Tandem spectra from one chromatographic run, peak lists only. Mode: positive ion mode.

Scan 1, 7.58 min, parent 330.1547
119.1332|0.09
121.1032|0.07
164.8290|0.09
168.1085|0.07
186.0177|0.96
187.2098|0.44
213.1826|0.08
228.9254|0.08
245.2744|0.09
248.1051|0.31
251.1945|0.10
252.2184|0.24
253.9950|0.09
255.1270|0.08
269.2107|0.52
270.0902|0.38
272.1018|0.69
273.0500|0.14
274.1570|0.08
284.1384|0.08
288.0932|0.11
289.0118|0.14
301.3682|0.14
302.9342|0.09
311.3505|0.99
312.1865|1.00
313.0851|0.33
321.7008|0.21

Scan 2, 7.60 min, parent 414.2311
101.0772|0.07
111.1015|0.08
129.0420|0.06
189.0992|0.05
255.1676|0.09
256.2430|0.06
262.9800|0.25
269.1223|0.05
272.7639|0.05
295.2643|0.06
301.1258|0.95
302.1576|0.27
328.9805|0.28
341.3378|0.05
354.1343|0.27
355.1916|0.06
356.1369|0.05
357.1086|0.28
369.3228|0.06
371.0839|0.05
372.2081|0.06
376.0461|0.13
378.0230|0.12
385.7780|0.05
395.4409|0.25
396.3550|0.25
397.3517|1.00
405.1595|0.07

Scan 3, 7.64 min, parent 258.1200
62.0096|0.06
81.0135|0.29
82.9920|0.05
128.0289|0.23
131.1010|0.11
135.1449|0.04
143.1458|0.05
150.1105|0.12
184.0939|0.13
186.0642|0.16
196.9374|0.27
198.1531|0.48
200.0115|0.31
201.1562|0.77
214.0409|0.11
215.7928|0.46
217.0231|0.98
220.1993|0.13
222.0508|0.10
223.0048|0.08
227.8446|0.09
231.0739|0.11
239.1730|0.39
240.2530|1.00
241.1128|0.83
242.2014|0.17

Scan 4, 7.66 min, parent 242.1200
71.0608|0.13
81.0878|0.08
123.1236|0.11
149.9804|0.07
153.0896|0.12
156.0340|0.13
165.0993|0.08
171.1608|0.03
182.1125|1.00
183.1783|0.27
185.1867|0.08
196.1010|0.04
197.1336|0.09
199.1054|0.15
200.0808|0.27
200.9758|0.10
207.2134|0.07
214.2178|0.06
225.2167|0.05

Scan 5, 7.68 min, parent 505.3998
174.1657|0.26
263.1249|0.12
280.2409|0.17
328.9893|0.15
346.9930|0.11
351.6645|0.18
385.2557|0.33
415.2944|0.14
420.0265|0.20
421.0042|0.40
422.8044|0.43
423.7657|0.19
428.9864|0.11
440.0146|0.13
445.0154|0.65
446.0537|0.33
447.0851|0.45
448.1790|0.13
460.3638|0.22
460.9756|0.21
461.8734|0.12
468.9386|0.15
487.2831|1.00
488.3714|0.55
489.1210|0.11
495.5427|0.14
496.9033|0.34
497.5213|0.10

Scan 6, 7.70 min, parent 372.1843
133.1505|0.09
177.2053|0.05
186.1114|0.08
221.1516|0.06
223.1979|0.03
241.7761|0.08
255.1822|0.05
259.2473|0.04
260.2680|0.02
268.2888|0.08
277.2033|0.03
283.2376|1.00
284.1134|0.03
287.0085|0.08
298.2501|0.02
309.1312|0.03
313.0090|0.03
314.0669|0.05
326.9826|0.03
328.0149|0.05
330.2769|0.05
331.1079|0.05
337.1740|0.04
353.2721|0.09
354.3990|0.20
355.1807|0.20
356.1503|0.20
363.9001|0.04

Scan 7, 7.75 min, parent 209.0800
139.1793|0.01
149.0157|1.00
167.0185|0.50
191.0044|0.87

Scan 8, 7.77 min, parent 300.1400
76.0939|0.08
106.1285|0.21
129.0937|0.10
135.0703|0.36
161.2100|0.19
168.1368|0.19
177.1578|0.14
199.0396|0.13
203.2052|0.11
217.1844|0.12
240.2110|0.98
241.0757|0.53
242.1649|0.19
243.2632|0.43
254.2202|0.42
256.9460|0.09
259.1270|0.11
277.0630|0.68
282.2338|1.00
283.1935|0.33

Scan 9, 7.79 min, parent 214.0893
58.0647|0.07
72.0981|0.07
81.0737|0.09
88.0903|0.33
99.0724|0.06
155.1670|0.30
157.0806|0.18
158.1149|0.30
168.1692|0.11
172.0457|0.24
172.9942|0.16
191.1909|0.10
196.0915|0.68
197.1972|1.00

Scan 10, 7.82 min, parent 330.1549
109.0815|0.10
129.0702|0.08
145.1625|0.54
157.0697|0.06
161.1940|0.07
181.1463|0.13
186.0861|1.00
187.0764|0.08
188.0938|0.07
200.0977|0.06
211.0387|0.07
225.2143|0.12
228.2657|0.06
245.0258|0.47
248.0026|0.15
258.0812|0.16
267.2862|0.06
269.2653|0.30
270.1676|0.42
272.1465|0.32
286.8463|0.07
288.1606|0.07
288.9577|0.08
295.3476|0.09
301.3563|0.09
311.2665|0.17
312.3706|0.46
313.1113|0.47

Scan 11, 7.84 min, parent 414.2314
171.2151|0.09
241.1584|0.07
263.0145|0.28
270.0826|0.06
282.1166|0.09
287.0742|0.06
295.3439|0.08
301.1602|1.00
301.9870|0.26
302.6855|0.06
304.1495|0.07
310.1968|0.06
324.9187|0.05
328.9384|0.11
329.9378|0.06
339.1063|0.09
351.2437|0.06
353.8954|0.30
355.1181|0.15
356.9366|0.28
370.9905|0.12
377.9548|0.23
379.0846|0.15
395.2642|0.16
396.2800|0.66
397.2923|0.82
405.6664|0.17
406.2899|0.06

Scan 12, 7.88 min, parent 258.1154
117.1263|0.06
129.0069|0.05
140.0789|0.04
145.8827|0.04
186.0362|0.25
186.9396|0.12
199.0406|0.06
200.0168|0.06
211.1746|0.03
214.1075|0.21
216.1606|0.21
217.1198|0.33
223.2272|0.19
227.1228|0.02
230.0125|0.06
231.2796|0.27
239.1839|0.13
240.2468|1.00
241.1699|0.45

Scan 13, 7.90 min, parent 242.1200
58.0616|0.08
71.0618|0.13
81.1047|0.19
85.1153|0.04
100.0700|0.03
114.1028|0.09
123.0731|0.08
127.9610|0.10
129.0955|0.06
130.0814|0.16
136.8355|0.03
153.1843|0.05
158.1097|0.13
168.8355|0.04
177.9940|0.10
182.2077|1.00
196.2121|0.18
199.1053|0.11
200.0007|0.23
200.9917|0.13
206.1892|0.10
219.0744|0.09
223.2291|0.13
224.1472|0.60
225.1697|0.33

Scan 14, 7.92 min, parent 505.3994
174.1456|0.10
329.0438|0.18
331.1457|0.11
338.9091|0.18
353.1025|0.13
362.9066|0.15
375.3341|0.10
379.1355|0.13
385.1624|0.18
387.0363|0.11
394.2342|0.12
409.0883|0.12
417.2499|0.11
418.4301|0.10
420.0898|0.17
421.0015|0.51
423.0217|0.55
423.9668|0.23
444.9899|0.85
446.0492|0.27
447.0600|0.33
461.0162|0.28
462.0470|0.12
469.3282|0.17
487.2071|1.00
488.2658|0.52
489.2308|0.21
496.9466|0.65

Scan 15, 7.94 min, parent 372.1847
89.1183|0.02
111.0294|0.03
128.9969|0.02
147.1298|0.02
177.0943|0.03
178.1757|0.03
186.1743|0.05
187.0971|0.05
216.1764|0.02
256.1590|0.02
259.2371|0.04
260.0778|0.04
268.2613|0.04
269.2101|0.06
283.1953|1.00
283.9110|0.06
287.0559|0.05
295.2231|0.02
312.0080|0.06
312.9205|0.03
314.8237|0.03
316.2701|0.05
327.2453|0.03
330.3564|0.03
335.7704|0.02
337.1893|0.02
355.3488|0.12
356.0815|0.41

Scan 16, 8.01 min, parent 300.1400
81.0260|0.08
108.0035|0.06
137.1801|0.26
166.0864|0.30
167.9964|0.14
199.1628|0.42
210.2595|0.18
212.2703|0.09
214.1830|0.08
220.0735|0.12
225.9953|0.11
240.1163|0.87
258.1724|0.32
258.9858|0.40
265.2626|0.61
268.1303|0.04
282.2576|0.70
283.2475|1.00

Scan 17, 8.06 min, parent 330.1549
144.1140|0.08
145.1384|0.21
151.0727|0.08
174.0973|0.06
181.1182|0.12
183.1855|0.06
185.9731|1.00
198.0658|0.07
213.0898|0.16
216.0793|0.11
229.1694|0.06
243.7933|0.13
245.0334|0.32
248.2017|0.10
251.2467|0.09
253.0565|0.14
254.2368|0.12
255.1978|0.10
256.2399|0.05
258.2681|0.24
270.2897|0.14
272.2401|0.17
289.2648|0.05
295.2787|0.05
303.2813|0.20
311.2852|0.39
312.2524|0.35
313.1956|0.61

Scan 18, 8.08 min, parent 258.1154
98.1166|0.06
160.1311|0.11
168.1568|0.03
186.0931|0.22
197.9155|0.40
199.1111|0.06
200.1617|0.03
201.1861|0.10
214.0530|0.17
217.0656|0.66
223.0364|0.21
230.1572|0.07
233.0040|0.10
240.2754|0.73
241.1808|1.00

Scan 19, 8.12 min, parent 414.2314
170.8559|0.05
189.0690|0.05
237.0775|0.03
262.8967|0.18
269.1989|0.05
281.3451|0.07
283.7011|0.10
301.1331|1.00
302.2253|0.18
325.2423|0.07
326.1858|0.04
328.8734|0.06
330.2490|0.04
331.0841|0.04
332.9958|0.14
353.2133|0.09
354.2092|0.18
355.1971|0.12
356.1310|0.09
357.1254|0.20
367.7531|0.04
371.0116|0.03
376.3945|0.03
378.1328|0.07
395.4641|0.21
396.4309|0.27
397.3689|0.54
406.1670|0.07

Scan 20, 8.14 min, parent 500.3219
259.2343|0.05
368.8420|0.04
414.8617|0.27
417.8902|0.04
418.7458|0.05
440.0048|0.13
441.1148|0.05
442.0434|0.07
442.8666|0.07
455.6778|0.11
456.8564|0.06
457.8907|0.04
464.2911|0.05
465.2818|0.05
482.2307|0.30
483.2870|1.00

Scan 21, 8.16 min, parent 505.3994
332.3260|0.24
371.3701|0.21
373.2053|0.09
380.7195|0.11
385.1647|0.37
388.9498|0.11
393.3852|0.08
405.0026|0.13
411.3495|0.19
417.3748|0.09
419.3550|0.16
420.2912|0.16
421.1076|0.31
423.0362|0.70
423.7431|0.19
444.9362|0.51
446.2045|0.22
447.1954|0.62
459.2492|0.10
460.8502|0.21
463.2380|0.15
465.0117|0.11
469.0471|0.08
477.2939|0.09
487.4046|1.00
488.3380|0.52
489.3571|0.22
497.0021|0.23

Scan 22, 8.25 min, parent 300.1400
96.9419|0.12
149.9385|0.30
153.1222|0.11
156.1544|0.14
223.1501|0.12
240.0831|0.54
241.0906|0.12
256.2172|0.08
258.2620|0.24
282.1989|1.00
283.1642|0.72

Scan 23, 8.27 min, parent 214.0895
85.0967|0.07
143.1130|0.05
144.0506|0.07
154.1320|0.43
155.1801|0.26
157.1113|0.64
158.0788|0.23
160.1998|0.05
167.0549|0.11
168.0253|0.19
172.1247|0.29
173.0004|0.13
194.0277|0.12
195.1109|0.05
196.1607|1.00
197.1921|0.42

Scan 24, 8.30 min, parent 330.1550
145.0919|0.04
161.0652|0.06
171.1736|0.03
183.1150|0.04
186.0827|0.31
187.1708|0.04
197.1868|0.04
240.0255|0.06
244.8186|0.12
248.0412|0.10
250.7788|0.05
251.9383|0.12
255.0239|0.05
258.2207|0.14
261.1765|0.04
269.2219|0.14
270.0223|0.13
270.9981|0.08
272.0920|0.04
287.0970|0.07
288.9100|0.12
295.3372|0.04
302.1896|0.05
311.3771|0.11
312.2271|0.30
313.1515|0.17
320.8435|0.05
330.1593|1.00

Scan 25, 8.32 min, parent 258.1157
102.1239|0.02
109.0935|0.03
127.1056|0.08
171.0892|0.04
177.0043|0.06
187.8519|0.08
198.0196|0.56
202.2195|0.10
212.2666|0.10
214.8964|0.20
216.1508|0.06
217.0085|0.27
222.1027|0.07
234.9809|0.12
240.1843|0.35
241.1501|1.00

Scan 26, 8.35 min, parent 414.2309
171.0385|0.07
242.1244|0.11
262.9910|0.27
269.2762|0.07
273.2919|0.10
295.3225|0.08
301.1059|1.00
302.1674|0.29
309.2300|0.08
311.2673|0.06
313.2581|0.08
315.1717|0.11
321.2924|0.07
329.0976|0.10
332.8849|0.10
339.2340|0.10
340.3832|0.06
353.9241|0.35
354.9824|0.18
356.1028|0.27
357.0714|0.24
371.2825|0.06
373.2917|0.07
377.9884|0.20
396.3199|0.44
397.2928|0.60
405.8807|0.17
408.2919|0.06

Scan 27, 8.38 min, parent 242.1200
58.0133|0.07
81.1107|0.80
98.0762|0.17
113.1523|0.15
121.1003|0.05
130.0688|0.29
141.0925|0.20
153.1890|0.05
170.1545|0.37
174.1029|0.06
183.1195|0.36
184.1730|0.11
190.9435|0.05
196.2144|0.58
199.2252|0.29
200.0525|0.35
200.9120|0.54
205.2060|0.59
206.1752|0.15
213.1149|0.06
224.1815|1.00
225.1328|0.86
227.1069|0.14

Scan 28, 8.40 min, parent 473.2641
209.1302|0.11
301.3676|0.11
321.0080|0.19
333.1124|0.11
347.3587|0.20
349.9558|0.10
356.9470|0.24
383.2819|0.08
386.1810|0.11
388.0858|0.11
388.8841|0.15
390.9149|0.31
399.2277|0.09
413.0769|0.92
414.0829|0.23
414.9902|0.44
416.2180|0.11
417.3431|0.51
428.9009|0.17
431.0486|0.31
437.2409|0.22
438.1174|0.13
443.1102|0.12
444.8693|0.10
455.2597|1.00
456.2722|0.67
463.3872|0.12
464.4483|0.14

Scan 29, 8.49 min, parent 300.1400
123.1006|0.17
127.1682|0.09
159.0399|0.04
163.1823|0.05
169.1566|0.21
182.0690|0.05
195.2056|0.04
214.9158|0.32
226.2253|0.30
231.1112|0.28
240.0162|0.39
241.2830|0.15
242.1119|0.93
255.9968|0.25
257.1014|0.09
258.2362|0.12
264.2369|0.37
282.2534|1.00
283.1189|0.42
288.0320|0.11

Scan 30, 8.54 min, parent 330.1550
108.0290|0.09
129.1700|0.12
133.0909|0.11
145.0680|0.38
175.1170|0.10
182.2213|0.09
182.9795|0.10
186.0029|0.96
199.0605|0.10
209.1693|0.09
213.2637|0.14
245.0472|0.21
248.1554|0.12
252.1555|0.10
253.9915|0.13
255.2078|0.12
256.2059|0.08
258.2755|0.24
259.3075|0.16
270.2826|0.31
272.2607|0.49
273.0099|0.14
294.0024|0.13
295.2362|0.10
312.2279|1.00
313.2663|0.26
315.0494|0.15
316.2601|0.13

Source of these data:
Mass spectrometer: LTQ Velos ETD
Method: LC-MS/MS lipidomics, positive mode
Run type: blank
Dataset: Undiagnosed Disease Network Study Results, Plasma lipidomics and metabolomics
